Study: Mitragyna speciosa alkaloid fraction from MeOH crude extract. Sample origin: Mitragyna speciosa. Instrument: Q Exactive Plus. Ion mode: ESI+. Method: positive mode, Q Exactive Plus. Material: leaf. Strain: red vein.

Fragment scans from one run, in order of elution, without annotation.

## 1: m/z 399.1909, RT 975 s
STRONG: 238.1437, 399.1884
MEDIUM: 160.0756, 267.1477, 283.1443, 353.1856, 367.2014, 383.2004, 384.2014
WEAK: 75.0443, 115.0389, 129.0546, 174.0915, 208.1335, 213.1020, 325.1543, 383.1530, 397.1689

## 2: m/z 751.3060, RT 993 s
STRONG: 399.2275, 751.3066
MEDIUM: 110.0965, 174.0912, 226.1435, 238.1436, 400.2310
WEAK: 115.0389, 175.0947, 194.1175, 200.1069, 202.1225, 227.1468, 239.1468, 367.2016

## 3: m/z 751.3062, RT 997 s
STRONG: 174.0913, 399.2276, 751.3066
MEDIUM: 110.0965, 226.1435, 238.1436, 400.2310
WEAK: 115.0392, 129.0548, 175.0945, 200.1071, 202.1237, 239.1471, 367.2015

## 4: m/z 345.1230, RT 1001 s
STRONG: 345.1230
WEAK: 89.0601, 90.9765, 107.9673, 133.0857, 135.9251, 257.1081, 259.1211, 274.1081, 274.7842, 302.1066, 314.1005, 327.2003, 330.0998, 343.1947

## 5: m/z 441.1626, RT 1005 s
STRONG: 441.1612
WEAK: 107.9672, 108.0810, 137.9669, 190.0854, 200.1069, 202.2573, 212.0934, 217.7506, 218.0807, 267.1131, 283.1429, 297.1564, 351.1358, 403.8967, 409.1749, 410.1771, 413.2038

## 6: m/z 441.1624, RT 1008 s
STRONG: 441.1626
WEAK: 75.0443, 188.0715, 204.0658, 239.1189, 267.1128, 305.1268, 319.1419, 333.1226, 335.1379, 348.1397, 365.1486, 367.1664, 375.1345, 407.1616, 408.1636, 425.1697, 439.1888

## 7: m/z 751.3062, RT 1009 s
STRONG: 399.2277, 751.3067
MEDIUM: 110.0965, 174.0913, 226.1438, 238.1435, 400.2310
WEAK: 115.0392, 129.0547, 168.1020, 175.0948, 200.1072, 367.2000

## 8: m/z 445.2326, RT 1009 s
STRONG: 229.0972, 445.2370
MEDIUM: 174.0911, 188.0708, 220.0966, 230.0998, 351.1326
WEAK: 110.0967, 190.0867, 201.1022, 238.1437, 254.1384, 297.1607, 311.1385, 336.1418, 413.2065, 415.2231, 427.1847

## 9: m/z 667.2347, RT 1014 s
STRONG: 667.2354
MEDIUM: 440.1434
WEAK: 235.9017, 373.3469, 441.1485

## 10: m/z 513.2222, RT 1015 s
STRONG: 513.2232
MEDIUM: 283.1075, 453.2008
WEAK: 222.1128, 242.0826, 267.1107, 270.1039, 284.1107, 321.1580, 343.1287, 344.1309, 379.1646, 380.7990, 412.0506, 435.1929, 436.1981, 454.2069, 497.1938

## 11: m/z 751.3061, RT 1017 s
STRONG: 399.2277, 751.3067
MEDIUM: 110.0966, 174.0913, 226.1436, 238.1437, 400.2313
WEAK: 115.0393, 168.1022, 175.0948, 200.1067, 227.1470, 239.1475, 367.2007

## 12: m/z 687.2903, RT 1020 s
STRONG: 397.2123, 687.2931
MEDIUM: 151.0388, 226.1434, 238.1443, 395.1949, 398.2160
WEAK: 110.0965, 136.0758, 163.0388, 174.0918, 215.1182, 281.1642, 303.0860, 310.1071, 396.1977, 535.2420, 536.2437
